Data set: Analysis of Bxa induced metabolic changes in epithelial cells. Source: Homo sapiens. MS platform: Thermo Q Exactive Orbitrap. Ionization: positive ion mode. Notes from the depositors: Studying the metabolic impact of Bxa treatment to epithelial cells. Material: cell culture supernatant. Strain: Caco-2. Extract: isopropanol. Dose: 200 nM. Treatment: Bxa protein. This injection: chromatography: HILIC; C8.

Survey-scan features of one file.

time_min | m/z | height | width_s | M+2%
6.31 | 221.092 | 2.5e4 | 4 | -
6.32 | 163.133 | 9.8e4 | 11 | -
6.32 | 205.068 | 9.2e4 | 6 | -
6.32 | 250.178 | 4.7e4 | 16 | -
6.32 | 266.173 | 2.0e4 | 9 | -
6.32 | 134.032 | 1.7e4 | 3 | -
6.33 | 444.223 | 2.6e4 | 3 | -
6.33 | 438.298 | 2.1e4 | 3 | -
6.33 | 265.130 | 2.0e4 | 3 | -
6.33 | 303.884 | 1.8e5 | 1 | -
6.33 | 275.009 | 1.2e5 | 3 | -
6.33 | 494.812 | 1.1e5 | 1 | -
6.33 | 184.986 | 8.4e4 | 2 | -
6.33 | 158.961 | 5.6e4 | 2 | -
6.33 | 139.988 | 5.6e4 | 1 | -
6.33 | 471.796 | 4.1e4 | 2 | -
6.33 | 140.962 | 3.9e4 | 1 | -
6.33 | 186.981 | 3.6e4 | 3 | -
6.33 | 279.988 | 3.0e4 | 3 | -
6.33 | 143.959 | 2.9e4 | 1 | -
6.33 | 161.970 | 2.8e4 | 2 | -
6.33 | 186.956 | 2.7e4 | 2 | -
6.33 | 140.996 | 2.4e4 | 6 | -
6.33 | 500.839 | 2.3e4 | 20 | -
6.33 | 301.889 | 2.2e4 | 4 | -
6.33 | 492.817 | 2.1e4 | 2 | -
6.33 | 128.951 | 2.0e4 | 2 | -
6.33 | 337.212 | 1.9e4 | 13 | -
6.34 | 105.070 | 1.3e5 | 3 | -
6.35 | 423.064 | 8.9e4 | 14 | -
6.35 | 375.099 | 8.8e4 | 19 | -
6.35 | 681.495 | 5.4e4 | 4 | -
6.35 | 355.202 | 3.2e4 | 3 | -
6.36 | 245.075 | 2.4e4 | 4 | -
6.36 | 421.233 | 1.8e4 | 9 | -
6.37 | 425.062 | 2.6e4 | 14 | -
6.37 | 482.325 | 1.9e4 | 3 | -
6.38 | 132.102 | 5.9e4 | 97 | -
6.38 | 284.165 | 4.2e4 | 3 | -
6.38 | 481.262 | 3.4e4 | 4 | -
6.38 | 198.149 | 2.7e4 | 18 | -
6.38 | 146.081 | 2.6e4 | 29 | -
6.39 | 214.144 | 2.3e4 | 21 | -
6.40 | 476.307 | 1.6e5 | 4 | 5
6.40 | 160.076 | 7.6e4 | 3 | -
6.40 | 397.081 | 2.4e4 | 16 | -
6.41 | 475.326 | 1.5e5 | 3 | 4
6.41 | 227.175 | 3.1e4 | 3 | -
6.41 | 498.402 | 2.0e4 | 3 | -
6.42 | 152.071 | 4.7e4 | 3 | -
6.42 | 121.065 | 2.4e4 | 4 | -
6.42 | 239.149 | 1.9e4 | 27 | -
6.43 | 138.091 | 4.6e4 | 5 | -
6.43 | 526.432 | 3.6e4 | 25 | -
6.43 | 424.364 | 2.0e4 | 21 | -
6.43 | 433.093 | 6.7e4 | 14 | -
6.43 | 523.855 | 3.4e4 | 15 | -
6.43 | 130.086 | 2.7e4 | 16 | -
6.43 | 125.986 | 2.5e4 | 25 | -
6.43 | 344.228 | 2.0e4 | 25 | -
6.44 | 199.108 | 3.2e4 | 23 | -
6.44 | 444.223 | 2.4e4 | 4 | -
6.44 | 667.479 | 2.4e4 | 4 | -
6.44 | 303.884 | 1.2e5 | 7 | -
6.45 | 250.988 | 5.2e4 | 23 | -
6.45 | 703.508 | 4.5e4 | 5 | -
6.45 | 316.212 | 1.7e4 | 4 | -
6.45 | 158.027 | 8.6e4 | 25 | -
6.45 | 438.379 | 3.3e4 | 25 | -
6.46 | 296.046 | 9.4e4 | 15 | -
6.46 | 385.379 | 6.1e4 | 3 | -
6.46 | 165.113 | 5.6e4 | 21 | -
6.46 | 152.118 | 1.9e4 | 31 | -
6.48 | 141.959 | 1.7e5 | 4 | -
6.48 | 182.985 | 7.7e4 | 4 | -
6.48 | 159.969 | 3.5e4 | 1 | -
6.48 | 186.981 | 2.4e4 | 7 | -
6.48 | 143.959 | 2.4e4 | 7 | -
6.48 | 223.988 | 2.4e4 | 25 | -
6.48 | 132.102 | 6.3e4 | 13 | -
6.48 | 570.458 | 2.6e4 | 25 | -
6.48 | 185.115 | 2.0e4 | 15 | -
6.49 | 504.296 | 4.0e4 | 3 | -
6.49 | 285.290 | 2.1e4 | 3 | -
6.49 | 468.390 | 2.0e4 | 25 | -
6.49 | 254.949 | 2.4e4 | 8 | -
6.49 | 195.123 | 2.1e4 | 29 | -
6.49 | 614.484 | 2.1e4 | 25 | -
6.49 | 496.421 | 1.9e4 | 21 | -
6.50 | 236.939 | 1.2e5 | 13 | -
6.50 | 139.988 | 3.2e4 | 6 | -
6.50 | 313.882 | 3.0e4 | 12 | -
6.51 | 121.966 | 9.0e4 | 13 | -
6.51 | 229.155 | 2.4e4 | 17 | -
6.52 | 83.060 | 3.9e4 | 15 | -
6.52 | 113.964 | 2.8e4 | 6 | -
6.52 | 163.133 | 1.1e5 | 31 | -
6.52 | 689.492 | 2.5e4 | 4 | -
6.53 | 156.138 | 4.0e4 | 5 | -
6.53 | 128.107 | 3.1e4 | 40 | -
6.53 | 100.112 | 2.9e4 | 8 | -
6.53 | 74.096 | 1.4e5 | 17 | -
6.53 | 171.149 | 8.0e4 | 14 | -
6.53 | 172.133 | 5.1e4 | 16 | -
6.53 | 157.097 | 5.0e4 | 14 | -
6.53 | 348.138 | 2.9e4 | 3 | -
6.54 | 101.071 | 5.8e4 | 12 | -
6.54 | 272.970 | 1.8e4 | 14 | -
6.55 | 203.081 | 1.2e5 | 105 | -
6.56 | 725.521 | 4.1e4 | 3 | -
6.56 | 170.077 | 2.1e4 | 4 | -
6.57 | 217.015 | 3.5e4 | 4 | -
6.58 | 790.575 | 7.6e4 | 2 | -
6.58 | 494.812 | 3.2e4 | 2 | -
6.59 | 792.590 | 6.3e4 | 4 | -
6.59 | 794.606 | 4.6e4 | 7 | -
6.59 | 205.097 | 8.4e4 | 1 | -
6.60 | 86.071 | 1.9e4 | 3 | -
6.61 | 228.122 | 6.1e4 | 3 | -
6.61 | 766.575 | 5.9e4 | 3 | -
6.61 | 90.067 | 2.9e4 | 4 | -
6.61 | 90.067 | 2.1e4 | 4 | -
6.61 | 115.063 | 1.6e5 | 4 | -
6.63 | 122.096 | 1.3e5 | 2 | -
6.63 | 158.083 | 1.8e4 | 2 | -
6.63 | 520.333 | 6.1e4 | 4 | -
6.63 | 157.076 | 5.4e4 | 2 | -
6.64 | 146.060 | 1.2e5 | 2 | -
6.64 | 796.585 | 5.1e4 | 3 | -
6.64 | 796.621 | 2.3e4 | 5 | -
6.64 | 478.165 | 4.1e4 | 3 | -
6.64 | 770.606 | 2.0e4 | 3 | -
6.65 | 159.092 | 1.6e5 | 2 | -
6.65 | 144.081 | 4.7e4 | 3 | -
6.65 | 146.060 | 1.5e5 | 2 | -
6.65 | 157.076 | 8.1e4 | 3 | -
6.65 | 409.187 | 5.8e4 | 3 | -
6.65 | 221.092 | 3.9e4 | 4 | -
6.65 | 206.094 | 3.8e4 | 3 | -
6.65 | 132.081 | 3.6e4 | 3 | -
6.65 | 170.060 | 2.5e4 | 3 | -
6.65 | 130.065 | 2.2e4 | 5 | -
6.66 | 122.096 | 1.2e5 | 10 | -
6.66 | 768.590 | 3.9e4 | 4 | -
6.66 | 701.205 | 3.4e4 | 3 | -
6.66 | 431.169 | 3.3e4 | 3 | -
6.66 | 679.223 | 2.9e4 | 3 | -
6.67 | 475.133 | 6.6e4 | 4 | -
6.67 | 591.178 | 4.4e4 | 4 | -
6.67 | 186.087 | 4.3e4 | 3 | -
6.67 | 145.076 | 2.7e4 | 4 | -
6.67 | 547.214 | 2.6e4 | 4 | -
6.67 | 158.060 | 2.2e4 | 4 | -
6.67 | 371.266 | 3.4e4 | 3 | -
6.67 | 158.084 | 2.2e4 | 3 | -
6.67 | 780.553 | 2.1e4 | 7 | -
6.68 | 744.591 | 1.4e5 | 3 | 11
6.68 | 798.601 | 4.0e4 | 3 | -
6.68 | 317.049 | 2.6e4 | 5 | -
6.68 | 393.248 | 2.6e4 | 3 | -
6.68 | 87.735 | 2.1e4 | 3 | -
6.69 | 87.624 | 4.5e4 | 3 | -
6.69 | 87.625 | 2.6e4 | 3 | -
6.69 | 87.400 | 2.1e4 | 3 | -
6.69 | 772.622 | 1.9e4 | 3 | -
6.70 | 209.092 | 1.5e5 | 1 | -
6.70 | 772.586 | 5.8e4 | 3 | -
6.70 | 192.065 | 4.9e4 | 1 | -
6.70 | 197.128 | 2.7e4 | 3 | -
6.70 | 716.559 | 2.0e4 | 3 | -
6.71 | 196.170 | 1.9e5 | 7 | -
6.71 | 153.074 | 2.5e4 | 18 | -
6.72 | 84.510 | 8.2e4 | 3 | -
6.72 | 192.066 | 7.6e4 | 2 | -
6.72 | 718.575 | 7.0e4 | 3 | -
6.72 | 84.621 | 3.8e4 | 3 | -
6.72 | 84.622 | 2.5e4 | 3 | -
6.72 | 170.085 | 2.1e4 | 5 | -
6.72 | 423.065 | 1.8e4 | 6 | -
6.73 | 303.071 | 1.1e5 | 9 | -
6.73 | 84.509 | 8.4e4 | 2 | -
6.73 | 325.053 | 3.6e4 | 12 | -
6.73 | 250.178 | 2.9e4 | 9 | -
6.73 | 121.966 | 3.1e4 | 10 | -
6.73 | 170.077 | 2.6e4 | 4 | -
6.73 | 172.085 | 2.5e4 | 13 | -
6.73 | 399.358 | 2.3e4 | 3 | -
6.74 | 763.604 | 8.9e4 | 3 | -
6.75 | 144.982 | 1.8e5 | 11 | -
6.75 | 746.570 | 1.4e5 | 3 | -
6.75 | 353.936 | 3.3e4 | 8 | -
6.75 | 433.093 | 2.9e4 | 7 | -
6.75 | 253.056 | 2.1e4 | 4 | -
6.75 | 746.606 | 1.6e5 | 3 | 11
6.75 | 296.046 | 1.0e5 | 9 | -
6.75 | 134.060 | 3.8e4 | 17 | -
6.75 | 170.085 | 2.7e4 | 16 | -
6.75 | 170.077 | 2.6e4 | 5 | -
6.76 | 117.066 | 9.0e4 | 3 | -
6.76 | 146.980 | 8.6e4 | 10 | -
6.76 | 158.027 | 7.7e4 | 10 | -
6.77 | 748.585 | 4.3e4 | 3 | 18
6.78 | 101.071 | 5.6e4 | 4 | -
6.78 | 165.113 | 3.6e4 | 7 | -
6.78 | 756.553 | 2.6e4 | 8 | -
6.78 | 81.619 | 1.7e4 | 3 | -
6.79 | 171.185 | 4.7e4 | 7 | -
6.79 | 324.077 | 1.9e4 | 6 | -
6.79 | 102.128 | 1.3e5 | 10 | -
6.79 | 226.952 | 7.6e4 | 4 | -
6.79 | 118.086 | 5.8e4 | 10 | -
6.79 | 210.050 | 5.5e4 | 1 | -
6.79 | 424.868 | 2.4e4 | 5 | -
6.79 | 158.964 | 2.3e4 | 4 | -
6.79 | 216.923 | 2.1e4 | 4 | -
6.80 | 203.081 | 1.1e5 | 9 | -
6.80 | 101.071 | 6.1e4 | 2 | -
6.80 | 720.591 | 5.7e4 | 4 | 11
6.80 | 74.096 | 1.9e5 | 9 | -
6.80 | 720.554 | 4.5e4 | 3 | -
6.80 | 100.112 | 3.6e4 | 9 | -
6.80 | 310.036 | 2.2e4 | 3 | -
6.80 | 170.086 | 1.9e4 | 3 | -
6.81 | 301.285 | 4.2e4 | 3 | -
6.81 | 174.149 | 2.1e4 | 4 | -
6.82 | 174.136 | 1.2e5 | 1 | -
6.82 | 346.025 | 8.1e4 | 2 | -
6.82 | 114.066 | 1.3e5 | 2 | -
6.82 | 278.038 | 5.6e4 | 7 | -
6.82 | 564.359 | 3.8e4 | 4 | -
6.82 | 552.167 | 2.9e4 | 6 | -
6.82 | 533.086 | 1.8e4 | 2 | -
6.83 | 706.538 | 1.0e5 | 3 | 10
6.83 | 128.131 | 9.6e4 | 1 | -
6.83 | 347.035 | 2.1e4 | 10 | -
6.83 | 534.192 | 3.6e4 | 5 | -
6.83 | 578.155 | 2.7e4 | 5 | -
6.83 | 146.118 | 2.2e4 | 4 | -
6.83 | 728.520 | 2.0e4 | 2 | -
6.83 | 391.095 | 2.0e4 | 5 | -
6.83 | 369.113 | 1.9e4 | 5 | -
6.84 | 173.130 | 1.1e5 | 1 | -
6.84 | 118.065 | 1.4e5 | 2 | -
6.84 | 175.140 | 1.4e5 | 1 | -
6.85 | 371.327 | 5.2e4 | 4 | -
6.85 | 229.097 | 3.9e4 | 4 | -
6.86 | 107.049 | 6.3e4 | 4 | -
6.86 | 562.190 | 4.9e4 | 4 | -
6.86 | 556.173 | 2.8e4 | 5 | -
6.86 | 393.309 | 2.6e4 | 3 | -
6.86 | 677.703 | 2.5e4 | 3 | -
6.86 | 205.068 | 2.0e4 | 5 | -
6.86 | 148.076 | 1.8e4 | 3 | -
6.87 | 465.099 | 1.8e5 | 5 | 3
6.87 | 127.125 | 1.4e5 | 2 | -
6.87 | 771.233 | 6.7e4 | 4 | 12
6.87 | 592.222 | 5.5e4 | 3 | -
6.87 | 652.160 | 4.4e4 | 5 | -
6.87 | 776.580 | 3.0e4 | 3 | 17
6.87 | 568.199 | 2.3e4 | 3 | -
6.87 | 779.283 | 2.3e4 | 3 | -
6.87 | 642.131 | 2.0e4 | 5 | -
6.87 | 109.092 | 1.8e4 | 3 | -
6.87 | 405.162 | 9.6e4 | 3 | -
6.87 | 473.149 | 3.0e4 | 3 | -
6.87 | 381.080 | 2.0e4 | 4 | -
6.87 | 196.118 | 1.8e4 | 3 | -
6.88 | 167.084 | 4.0e4 | 4 | -
6.89 | 218.100 | 1.1e5 | 4 | -
6.89 | 166.091 | 8.8e4 | 4 | -
6.89 | 194.076 | 1.8e4 | 4 | -
6.91 | 296.046 | 3.2e4 | 2 | -
6.91 | 600.167 | 2.0e4 | 2 | -
6.91 | 226.952 | 2.0e4 | 2 | -
6.91 | 413.106 | 1.1e5 | 2 | -
6.91 | 481.094 | 5.8e4 | 2 | -
6.91 | 314.181 | 2.0e4 | 4 | -
6.92 | 144.982 | 9.2e4 | 10 | -
6.92 | 136.048 | 2.8e4 | 5 | -
6.92 | 616.162 | 2.3e4 | 2 | -
6.92 | 481.176 | 1.9e4 | 2 | -
6.92 | 421.233 | 1.8e4 | 7 | -
6.92 | 153.074 | 3.1e4 | 6 | -
6.92 | 319.137 | 1.8e4 | 4 | -
6.93 | 316.321 | 1.4e5 | 11 | -
6.93 | 130.097 | 8.9e4 | 4 | -
6.93 | 134.060 | 4.9e4 | 6 | -
6.93 | 138.128 | 8.6e4 | 4 | -
6.93 | 101.071 | 4.1e4 | 7 | -
6.93 | 250.165 | 2.4e4 | 6 | -
6.94 | 318.191 | 5.4e4 | 4 | -
6.94 | 406.132 | 3.6e4 | 4 | -
6.94 | 183.078 | 2.7e4 | 4 | -
6.95 | 166.058 | 1.7e5 | 4 | -
6.95 | 289.293 | 7.0e4 | 12 | -
6.95 | 95.049 | 3.5e4 | 4 | -
6.95 | 119.049 | 1.7e5 | 3 | -
6.95 | 568.162 | 2.8e4 | 4 | -
6.95 | 170.086 | 2.3e4 | 10 | -
6.95 | 385.137 | 1.8e4 | 2 | -
6.96 | 610.175 | 7.8e4 | 4 | 7
6.96 | 91.054 | 4.5e4 | 4 | -
6.96 | 167.090 | 9.5e4 | 3 | -
6.96 | 430.105 | 7.8e4 | 4 | -
6.96 | 121.065 | 1.9e4 | 4 | -
6.96 | 124.047 | 1.9e4 | 4 | -
6.96 | 690.116 | 1.8e4 | 6 | -
6.98 | 497.089 | 1.7e5 | 6 | 4
6.98 | 158.154 | 2.2e4 | 4 | -
6.99 | 203.081 | 1.2e5 | 1 | -
6.99 | 365.278 | 5.9e4 | 2 | -
6.99 | 267.145 | 4.9e4 | 4 | -
6.99 | 700.145 | 2.2e4 | 5 | -
6.99 | 124.087 | 1.6e5 | 4 | -
7.00 | 565.076 | 2.1e4 | 3 | -
7.00 | 318.168 | 2.0e4 | 8 | -
7.00 | 294.033 | 7.7e4 | 4 | -
7.00 | 284.004 | 1.8e4 | 3 | -
7.01 | 362.020 | 1.2e5 | 4 | -
7.01 | 343.296 | 4.1e4 | 4 | -
7.01 | 174.149 | 3.2e4 | 9 | -
7.01 | 481.094 | 2.5e4 | 3 | -
7.01 | 171.993 | 1.2e5 | 3 | 47
7.01 | 150.128 | 9.0e4 | 1 | -
7.01 | 158.964 | 3.2e4 | 2 | -
7.01 | 146.081 | 2.7e4 | 16 | -
7.01 | 430.008 | 2.6e4 | 3 | -
7.01 | 391.285 | 2.4e4 | 28 | -
7.01 | 167.154 | 2.3e4 | 11 | -
7.02 | 199.004 | 1.4e5 | 5 | 49
7.02 | 171.185 | 3.4e4 | 11 | -
7.02 | 100.112 | 2.7e4 | 4 | -
7.03 | 371.316 | 5.2e4 | 19 | -
7.03 | 262.180 | 4.4e4 | 11 | -
7.03 | 202.078 | 3.7e4 | 29 | -
7.03 | 346.025 | 2.6e4 | 6 | -
7.03 | 90.977 | 2.1e4 | 4 | -
7.03 | 203.081 | 1.3e5 | 19 | -
7.03 | 102.128 | 1.3e5 | 7 | -
7.03 | 158.027 | 8.1e4 | 24 | -
7.03 | 158.964 | 3.2e4 | 2 | -
7.03 | 526.432 | 3.1e4 | 11 | -
7.03 | 231.116 | 1.9e4 | 13 | -
7.03 | 217.105 | 1.7e4 | 4 | -
7.04 | 226.952 | 1.4e5 | 4 | -
7.04 | 608.386 | 5.6e4 | 3 | -
7.04 | 438.379 | 2.2e4 | 13 | -
7.04 | 570.458 | 2.1e4 | 12 | -
7.04 | 362.927 | 1.8e4 | 3 | -
7.04 | 150.128 | 1.8e5 | 2 | -
7.04 | 144.982 | 9.1e4 | 3 | -
7.04 | 319.025 | 2.3e4 | 3 | -
7.05 | 74.096 | 1.7e5 | 4 | -
7.05 | 83.060 | 5.9e4 | 10 | -
7.05 | 146.980 | 4.2e4 | 13 | -
7.05 | 250.178 | 3.4e4 | 3 | -
7.05 | 296.046 | 3.4e4 | 2 | -
7.05 | 228.069 | 2.0e4 | 14 | -
7.06 | 210.050 | 6.9e4 | 7 | -
7.07 | 379.122 | 2.6e4 | 6 | -
7.07 | 380.029 | 2.5e4 | 3 | -
7.07 | 515.097 | 2.0e4 | 2 | -
7.07 | 171.085 | 1.9e5 | 1 | -
7.07 | 454.111 | 4.0e4 | 4 | -
7.08 | 465.118 | 7.6e4 | 6 | -
7.08 | 447.110 | 2.3e4 | 4 | -
7.08 | 363.127 | 1.8e4 | 5 | -
7.08 | 177.069 | 4.4e4 | 6 | -
7.09 | 367.122 | 2.0e4 | 3 | -
7.09 | 550.207 | 5.2e4 | 4 | -
7.10 | 329.143 | 1.9e5 | 5 | -
7.10 | 397.130 | 7.8e4 | 5 | -
7.10 | 482.219 | 2.5e4 | 4 | -
7.10 | 203.053 | 2.0e4 | 5 | -
7.10 | 154.084 | 1.7e4 | 3 | -
7.11 | 205.068 | 2.6e4 | 4 | -
7.11 | 799.669 | 9.7e4 | 4 | -
7.12 | 244.053 | 8.1e4 | 6 | -
7.12 | 797.653 | 1.9e4 | 4 | -
7.12 | 618.194 | 3.5e4 | 5 | -
7.12 | 533.105 | 3.3e4 | 6 | -
7.13 | 120.081 | 1.1e5 | 3 | -
7.13 | 194.022 | 7.0e4 | 1 | -
7.13 | 406.132 | 1.8e4 | 4 | -
7.14 | 152.054 | 8.0e4 | 1 | -
7.14 | 783.637 | 3.8e4 | 3 | -
7.14 | 192.159 | 3.4e4 | 4 | -
7.14 | 568.163 | 2.6e4 | 2 | -
7.14 | 636.151 | 1.8e4 | 2 | -
7.15 | 773.654 | 4.8e4 | 3 | 13
7.15 | 302.196 | 2.1e4 | 3 | -
7.15 | 250.178 | 2.3e4 | 4 | -
7.16 | 781.620 | 3.3e4 | 3 | -
7.17 | 759.638 | 9.0e4 | 4 | -
7.17 | 359.039 | 2.0e4 | 3 | -
7.17 | 130.086 | 1.9e4 | 7 | -
7.17 | 209.996 | 1.8e4 | 3 | -
7.18 | 433.043 | 1.7e5 | 3 | 8
7.18 | 262.010 | 1.3e5 | 4 | -
7.18 | 604.076 | 6.0e4 | 3 | 12
